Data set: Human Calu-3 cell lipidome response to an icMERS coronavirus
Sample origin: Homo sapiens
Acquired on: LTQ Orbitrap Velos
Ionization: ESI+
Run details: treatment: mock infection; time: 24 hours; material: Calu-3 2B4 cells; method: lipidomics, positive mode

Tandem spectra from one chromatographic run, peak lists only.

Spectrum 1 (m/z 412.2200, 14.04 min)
x=257.0895 y=4 / x=298.0819 y=1 / x=313.1525 y=21 / x=328.1633 y=2 / x=355.1502 y=100 / x=356.1582 y=77 / x=369.2146 y=4 / x=412.2205 y=79

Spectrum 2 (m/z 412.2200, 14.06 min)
x=313.1532 y=9 / x=328.2457 y=1 / x=352.3004 y=1 / x=355.1881 y=35 / x=356.1783 y=100 / x=357.1890 y=4 / x=369.2347 y=14 / x=394.3893 y=2 / x=395.3038 y=1

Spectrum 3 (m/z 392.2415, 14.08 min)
x=95.0375 y=2 / x=138.1779 y=2 / x=235.9340 y=2 / x=264.8634 y=1 / x=306.1810 y=11 / x=307.1845 y=27 / x=308.1869 y=50 / x=333.1320 y=2 / x=374.2460 y=2 / x=392.2451 y=100

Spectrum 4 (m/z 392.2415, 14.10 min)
x=223.1348 y=2 / x=224.0841 y=3 / x=225.1602 y=1 / x=289.2016 y=6 / x=290.2071 y=16 / x=306.2133 y=28 / x=307.2047 y=100 / x=308.2178 y=85 / x=309.2093 y=9 / x=335.2961 y=1 / x=363.3104 y=4 / x=364.3548 y=4 / x=373.6825 y=4 / x=374.3033 y=97

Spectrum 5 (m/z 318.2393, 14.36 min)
x=103.0997 y=2 / x=123.0770 y=2 / x=137.0581 y=1 / x=151.0871 y=2 / x=163.0997 y=5 / x=171.1872 y=2 / x=194.1894 y=2 / x=196.1343 y=6 / x=199.0406 y=2 / x=202.1696 y=1 / x=203.1315 y=2 / x=208.1385 y=3 / x=214.2437 y=2 / x=216.1190 y=2 / x=217.1303 y=2 / x=220.2139 y=3 / x=230.0643 y=2 / x=233.2720 y=5 / x=234.1532 y=4 / x=237.0984 y=2 / x=244.1746 y=2 / x=246.0492 y=3 / x=248.2749 y=3 / x=257.8481 y=8 / x=259.0232 y=3 / x=260.0517 y=2 / x=261.0607 y=3 / x=262.9594 y=100 / x=272.2325 y=3 / x=286.2209 y=2 / x=290.2249 y=8 / x=299.2159 y=4 / x=300.3105 y=23 / x=301.1915 y=23 / x=302.3135 y=2 / x=309.2959 y=5

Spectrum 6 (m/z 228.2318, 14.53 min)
x=60.0401 y=2 / x=85.8731 y=1 / x=97.1196 y=1 / x=112.9411 y=2 / x=116.0510 y=1 / x=122.9562 y=1 / x=125.0974 y=2 / x=126.1348 y=5 / x=127.9843 y=7 / x=129.1074 y=1 / x=130.0455 y=2 / x=136.1341 y=2 / x=140.1805 y=1 / x=151.1176 y=3 / x=153.1069 y=3 / x=154.1441 y=2 / x=157.0829 y=3 / x=168.1075 y=7 / x=169.0100 y=3 / x=170.1150 y=2 / x=171.0059 y=2 / x=172.1778 y=2 / x=175.1945 y=6 / x=185.1677 y=1 / x=187.0216 y=2 / x=191.1060 y=3 / x=192.1490 y=12 / x=193.2225 y=35 / x=210.1180 y=52 / x=211.1482 y=100 / x=211.9194 y=4

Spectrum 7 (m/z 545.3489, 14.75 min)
x=266.3355 y=31 / x=282.2280 y=45 / x=284.2011 y=62 / x=320.3139 y=20 / x=337.8460 y=9 / x=349.1939 y=12 / x=377.4081 y=12 / x=385.4733 y=24 / x=396.7992 y=10 / x=399.2698 y=13 / x=404.2857 y=14 / x=407.4635 y=9 / x=427.3867 y=9 / x=429.1906 y=17 / x=441.4587 y=10 / x=447.4401 y=10 / x=458.1814 y=11 / x=459.4977 y=18 / x=460.5506 y=24 / x=464.1013 y=26 / x=467.2441 y=9 / x=469.4204 y=14 / x=471.3383 y=11 / x=473.3433 y=13 / x=482.0562 y=17 / x=483.5303 y=9 / x=484.3141 y=9 / x=485.4142 y=27 / x=487.2943 y=22 / x=489.4438 y=31 / x=499.2114 y=15 / x=500.9677 y=17 / x=510.5403 y=10 / x=520.0423 y=11 / x=527.4678 y=100 / x=528.1882 y=57

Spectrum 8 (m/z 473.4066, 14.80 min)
x=140.0349 y=7 / x=163.9653 y=10 / x=189.1563 y=5 / x=195.1068 y=5 / x=203.1431 y=7 / x=248.2453 y=18 / x=279.2296 y=5 / x=285.2680 y=14 / x=287.3068 y=5 / x=337.2694 y=11 / x=351.3868 y=7 / x=353.2662 y=9 / x=361.3339 y=11 / x=371.1867 y=6 / x=376.2959 y=5 / x=388.2858 y=12 / x=389.1645 y=6 / x=391.1179 y=7 / x=392.1807 y=5 / x=412.5014 y=6 / x=413.2668 y=23 / x=414.2658 y=16 / x=415.2850 y=21 / x=416.2926 y=10 / x=417.3884 y=37 / x=421.8534 y=5 / x=426.5229 y=6 / x=427.8736 y=7 / x=429.3084 y=5 / x=430.4626 y=7 / x=431.2501 y=100 / x=441.8202 y=6 / x=455.3617 y=67 / x=456.2203 y=45 / x=457.4740 y=6 / x=464.8414 y=10

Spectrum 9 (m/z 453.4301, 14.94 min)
x=184.1748 y=5 / x=210.2217 y=7 / x=217.1158 y=10 / x=226.1801 y=76 / x=227.2462 y=92 / x=228.1718 y=64 / x=241.0637 y=5 / x=259.1842 y=7 / x=311.2556 y=16 / x=312.2430 y=100 / x=321.2230 y=10 / x=323.2683 y=11 / x=325.2381 y=6 / x=335.3032 y=9 / x=337.2080 y=6 / x=363.2841 y=5 / x=365.3125 y=8 / x=368.2395 y=5 / x=369.1089 y=10 / x=370.1188 y=6 / x=371.1937 y=11 / x=372.2509 y=11 / x=379.2666 y=12 / x=389.3596 y=6 / x=393.2712 y=41 / x=395.3679 y=21 / x=396.2446 y=5 / x=397.2995 y=6 / x=407.4503 y=6 / x=409.4206 y=5 / x=411.1257 y=6 / x=417.4531 y=15 / x=435.3788 y=73 / x=436.4738 y=33 / x=437.2210 y=15 / x=445.3438 y=5

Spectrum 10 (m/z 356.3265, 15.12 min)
x=117.8821 y=1 / x=139.9196 y=1 / x=190.8876 y=1 / x=194.1179 y=2 / x=225.2418 y=1 / x=227.1269 y=3 / x=242.7361 y=2 / x=271.1846 y=6 / x=279.0561 y=1 / x=285.0059 y=2 / x=318.2388 y=3 / x=320.2560 y=100 / x=338.3113 y=3

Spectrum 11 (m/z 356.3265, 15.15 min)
x=123.1112 y=1 / x=192.1143 y=1 / x=209.1602 y=1 / x=227.1427 y=5 / x=236.1380 y=1 / x=238.1760 y=1 / x=239.1728 y=2 / x=258.9988 y=1 / x=269.1310 y=2 / x=271.2761 y=4 / x=284.1385 y=1 / x=296.2580 y=3 / x=300.2165 y=2 / x=310.3448 y=3 / x=311.3607 y=1 / x=318.3936 y=1 / x=320.2738 y=100 / x=321.2810 y=6 / x=338.3402 y=23 / x=339.2456 y=10

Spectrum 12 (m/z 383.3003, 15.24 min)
x=149.0239 y=9 / x=177.1013 y=6 / x=182.9604 y=5 / x=205.0627 y=5 / x=209.2275 y=3 / x=213.1757 y=5 / x=217.0962 y=4 / x=221.1655 y=4 / x=225.1222 y=3 / x=227.1394 y=3 / x=237.1587 y=4 / x=247.2937 y=6 / x=251.1190 y=27 / x=253.1028 y=6 / x=261.0530 y=27 / x=263.2114 y=3 / x=265.2801 y=5 / x=267.2311 y=12 / x=271.1997 y=7 / x=281.0432 y=4 / x=283.2261 y=4 / x=295.2227 y=12 / x=309.2240 y=27 / x=313.2145 y=13 / x=323.1986 y=46 / x=324.2979 y=8 / x=325.3650 y=15 / x=327.1856 y=18 / x=337.3269 y=4 / x=339.2335 y=4 / x=341.2069 y=5 / x=347.2750 y=14 / x=348.2552 y=4 / x=355.2375 y=10 / x=365.2239 y=100 / x=366.2140 y=8

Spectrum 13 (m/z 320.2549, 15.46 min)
x=120.1143 y=1 / x=123.0415 y=1 / x=141.0246 y=1 / x=149.9004 y=3 / x=159.1247 y=5 / x=163.9297 y=1 / x=165.1041 y=2 / x=169.0481 y=3 / x=191.1262 y=2 / x=193.0627 y=2 / x=197.0999 y=7 / x=198.0578 y=8 / x=199.2276 y=3 / x=204.0474 y=1 / x=206.1977 y=2 / x=207.0640 y=4 / x=208.0902 y=5 / x=222.1248 y=1 / x=232.2922 y=3 / x=234.0633 y=2 / x=239.1347 y=2 / x=247.1310 y=3 / x=260.2715 y=2 / x=261.0402 y=2 / x=262.0325 y=2 / x=263.0703 y=39 / x=264.0571 y=100 / x=265.1564 y=3 / x=274.2166 y=3 / x=278.2538 y=3 / x=279.1101 y=2 / x=285.2198 y=4 / x=292.2723 y=3 / x=301.3345 y=1 / x=302.2884 y=26 / x=303.2371 y=16

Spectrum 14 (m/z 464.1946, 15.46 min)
x=100.9381 y=14 / x=105.9587 y=12 / x=152.9024 y=12 / x=164.9237 y=13 / x=270.2423 y=32 / x=275.0082 y=20 / x=303.7975 y=12 / x=351.0391 y=15 / x=352.0446 y=18 / x=382.2044 y=12 / x=407.1039 y=28 / x=408.1041 y=100

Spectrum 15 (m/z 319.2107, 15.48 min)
x=165.0910 y=3 / x=197.1537 y=2 / x=261.1846 y=2 / x=263.0468 y=100

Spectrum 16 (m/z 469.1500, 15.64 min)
x=137.0781 y=6 / x=183.0911 y=5 / x=184.0295 y=11 / x=199.2092 y=5 / x=233.1497 y=5 / x=241.1790 y=6 / x=269.2239 y=29 / x=279.3138 y=12 / x=290.1859 y=5 / x=293.1072 y=6 / x=297.0176 y=9 / x=329.1621 y=6 / x=337.3188 y=7 / x=343.1665 y=7 / x=351.2761 y=5 / x=384.2852 y=8 / x=385.1152 y=5 / x=386.7288 y=8 / x=391.3714 y=7 / x=395.4132 y=11 / x=397.3717 y=8 / x=406.4175 y=8 / x=407.4401 y=7 / x=409.1224 y=35 / x=411.2339 y=11 / x=413.3752 y=15 / x=423.3170 y=6 / x=426.0606 y=8 / x=427.0846 y=10 / x=433.3700 y=14 / x=448.7272 y=6 / x=450.3041 y=45 / x=451.3337 y=100 / x=452.3596 y=65 / x=457.9368 y=5 / x=461.2448 y=5

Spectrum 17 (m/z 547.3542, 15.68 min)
x=163.9528 y=1 / x=184.0481 y=1 / x=185.0346 y=2 / x=207.8737 y=7 / x=336.2174 y=2 / x=407.3711 y=2 / x=425.3958 y=2 / x=427.0677 y=2 / x=441.2927 y=1 / x=442.3162 y=1 / x=460.3686 y=2 / x=463.1624 y=1 / x=487.2542 y=20 / x=488.4930 y=3 / x=489.4246 y=2 / x=505.2253 y=28 / x=529.3510 y=15 / x=530.3609 y=100 / x=538.6871 y=2

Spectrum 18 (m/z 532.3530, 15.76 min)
x=319.1094 y=14 / x=375.1720 y=100 / x=431.2341 y=26 / x=487.2965 y=4 / x=532.3536 y=8

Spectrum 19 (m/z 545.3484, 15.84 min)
x=183.9982 y=11 / x=185.0519 y=4 / x=186.1058 y=2 / x=207.9543 y=12 / x=335.3176 y=1 / x=339.3342 y=1 / x=403.3580 y=2 / x=441.3342 y=2 / x=459.3568 y=4 / x=485.4560 y=1 / x=487.3071 y=1 / x=527.5200 y=8 / x=528.4993 y=14 / x=529.4257 y=100 / x=530.2891 y=1

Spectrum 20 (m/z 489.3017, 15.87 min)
x=102.1194 y=1 / x=210.1110 y=3 / x=283.1078 y=2 / x=314.7262 y=1 / x=319.1095 y=4 / x=320.1122 y=16 / x=321.1150 y=16 / x=359.1405 y=8 / x=375.1723 y=9 / x=376.1753 y=63 / x=377.1784 y=100 / x=386.7293 y=1 / x=387.4394 y=1 / x=415.2029 y=15 / x=432.2354 y=5 / x=433.2421 y=13 / x=460.2884 y=1 / x=471.2595 y=2

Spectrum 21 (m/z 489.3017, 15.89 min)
x=375.2270 y=2 / x=376.2291 y=8 / x=377.2125 y=14 / x=415.3244 y=1 / x=431.4648 y=4 / x=432.3478 y=31 / x=433.2896 y=100 / x=434.0359 y=1 / x=471.2928 y=12

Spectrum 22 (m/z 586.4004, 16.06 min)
x=195.0453 y=5 / x=227.1955 y=4 / x=244.1801 y=4 / x=245.2113 y=4 / x=282.0546 y=3 / x=307.1783 y=5 / x=334.2094 y=4 / x=361.2177 y=5 / x=387.2841 y=8 / x=401.2236 y=4 / x=423.3569 y=4 / x=431.3320 y=21 / x=435.2855 y=4 / x=470.4757 y=4 / x=487.3286 y=100 / x=512.4594 y=10 / x=523.4777 y=6 / x=524.4204 y=3 / x=525.1094 y=14 / x=526.2647 y=70 / x=527.4478 y=16 / x=528.4471 y=7 / x=529.3094 y=4 / x=530.2709 y=14 / x=531.1976 y=6 / x=542.4597 y=5 / x=543.7495 y=5 / x=544.4492 y=11 / x=545.3499 y=13 / x=550.6349 y=7 / x=551.5198 y=4 / x=556.7940 y=3 / x=563.1779 y=8 / x=568.3097 y=40 / x=569.4293 y=78 / x=577.2282 y=4

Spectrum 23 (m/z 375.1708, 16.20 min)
x=263.0470 y=44 / x=319.1095 y=100 / x=375.1725 y=58

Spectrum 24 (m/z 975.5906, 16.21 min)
x=263.0281 y=6 / x=307.6704 y=5 / x=319.1115 y=16 / x=320.1135 y=12 / x=375.1364 y=5 / x=375.1734 y=90 / x=376.1757 y=100 / x=377.1793 y=30 / x=431.2340 y=25 / x=432.2381 y=44 / x=433.2415 y=21 / x=576.5042 y=6 / x=629.6521 y=7 / x=669.7784 y=6 / x=741.5054 y=6 / x=779.8552 y=6

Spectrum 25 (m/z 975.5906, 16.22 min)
x=262.9880 y=8 / x=264.0494 y=3 / x=319.0701 y=11 / x=320.0934 y=9 / x=321.1442 y=3 / x=375.1633 y=54 / x=376.1833 y=57 / x=377.1841 y=16 / x=431.2280 y=33 / x=432.2492 y=46 / x=433.2570 y=20 / x=486.3188 y=2 / x=487.3472 y=59 / x=488.3360 y=100 / x=489.3256 y=58

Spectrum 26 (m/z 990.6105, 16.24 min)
x=296.7844 y=61 / x=348.2651 y=33 / x=351.1102 y=28 / x=383.3539 y=28 / x=504.2697 y=45 / x=505.2836 y=51 / x=527.3807 y=40 / x=531.4710 y=98 / x=532.4395 y=28 / x=540.2913 y=52 / x=548.3285 y=28 / x=573.4670 y=64 / x=608.5566 y=30 / x=634.3661 y=35 / x=641.9756 y=18 / x=664.2291 y=18 / x=691.0861 y=57 / x=693.3947 y=38 / x=704.4598 y=48 / x=732.6141 y=87 / x=738.9791 y=26 / x=766.3362 y=49 / x=773.4756 y=20 / x=776.6026 y=27 / x=802.6265 y=32 / x=831.0375 y=27 / x=869.6316 y=34 / x=890.3506 y=34 / x=903.0476 y=39 / x=909.3776 y=63 / x=927.8206 y=56 / x=931.4127 y=35 / x=948.5390 y=32 / x=961.9734 y=38 / x=972.5443 y=76 / x=973.4675 y=100

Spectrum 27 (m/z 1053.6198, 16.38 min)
x=462.3659 y=5 / x=485.2901 y=32 / x=516.8679 y=4 / x=519.4578 y=7 / x=521.7040 y=6 / x=531.2798 y=7 / x=546.2642 y=100 / x=549.1723 y=8 / x=557.2993 y=5 / x=565.1813 y=6 / x=578.3607 y=4 / x=619.2744 y=6 / x=654.6617 y=7 / x=685.2345 y=5 / x=699.1338 y=6 / x=724.3080 y=7 / x=769.2638 y=5 / x=818.4663 y=11 / x=876.6791 y=4 / x=894.7023 y=6 / x=911.4193 y=7 / x=913.8375 y=7 / x=936.4504 y=4 / x=966.7664 y=4 / x=967.7977 y=8 / x=971.6335 y=13 / x=992.6179 y=6 / x=993.5280 y=24 / x=994.3675 y=6 / x=995.8550 y=18 / x=998.5491 y=4 / x=1010.5711 y=11 / x=1017.6221 y=17 / x=1018.6407 y=7 / x=1036.5105 y=9 / x=1044.8130 y=10

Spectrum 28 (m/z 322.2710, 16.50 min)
x=109.0255 y=5 / x=111.0731 y=5 / x=123.1060 y=5 / x=148.9742 y=5 / x=156.1357 y=5 / x=168.1839 y=11 / x=177.1655 y=9 / x=179.1063 y=6 / x=182.2306 y=9 / x=183.2272 y=7 / x=187.1382 y=6 / x=191.0793 y=5 / x=201.1469 y=14 / x=204.0626 y=8 / x=224.2656 y=11 / x=234.2541 y=8 / x=237.2364 y=5 / x=239.1857 y=12 / x=250.1979 y=7 / x=252.2871 y=8 / x=256.7728 y=7 / x=262.1762 y=13 / x=263.2974 y=17 / x=264.1577 y=8 / x=266.2959 y=11 / x=267.1773 y=13 / x=279.9988 y=10 / x=286.3398 y=5 / x=287.2572 y=8 / x=290.3154 y=10 / x=294.2931 y=5 / x=303.3175 y=13 / x=304.3127 y=100 / x=305.2727 y=99

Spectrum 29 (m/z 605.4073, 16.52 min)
x=149.1149 y=5 / x=151.0860 y=2 / x=165.0168 y=3 / x=247.2787 y=6 / x=263.2080 y=2 / x=265.1956 y=35 / x=267.2010 y=15 / x=321.3971 y=6 / x=341.9114 y=2 / x=385.3476 y=3 / x=390.2686 y=3 / x=429.2125 y=3 / x=492.4337 y=3 / x=493.5760 y=3 / x=501.5020 y=3 / x=509.3889 y=9 / x=519.3309 y=2 / x=520.3031 y=19 / x=523.8982 y=2 / x=531.5950 y=10 / x=541.4812 y=2 / x=543.6573 y=5 / x=544.3403 y=2 / x=545.6072 y=4 / x=546.4385 y=17 / x=547.4210 y=100 / x=548.5083 y=3 / x=549.5241 y=4 / x=561.1211 y=6 / x=563.3308 y=3 / x=568.7343 y=2 / x=569.5253 y=3 / x=570.8185 y=5 / x=587.4583 y=17 / x=588.5168 y=7 / x=597.5832 y=3

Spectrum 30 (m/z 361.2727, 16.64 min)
x=91.0539 y=18 / x=93.0697 y=21 / x=95.0853 y=20 / x=97.0643 y=4 / x=105.0697 y=18 / x=107.0853 y=11 / x=109.1011 y=10 / x=117.0700 y=6 / x=119.0856 y=24 / x=121.1011 y=17 / x=123.0806 y=6 / x=123.1167 y=7 / x=129.0183 y=18 / x=129.0546 y=24 / x=129.0696 y=4 / x=131.0852 y=9 / x=133.1012 y=20 / x=135.0813 y=4 / x=135.1169 y=7 / x=137.0964 y=4 / x=145.1007 y=7 / x=147.1170 y=10 / x=149.0232 y=4 / x=149.0597 y=5 / x=149.1324 y=4 / x=157.1011 y=5 / x=161.1327 y=9 / x=163.1490 y=4 / x=171.1168 y=7 / x=175.1481 y=6 / x=185.0808 y=14 / x=185.1326 y=4 / x=203.1795 y=20 / x=269.2260 y=11 / x=287.2367 y=4 / x=361.2696 y=100
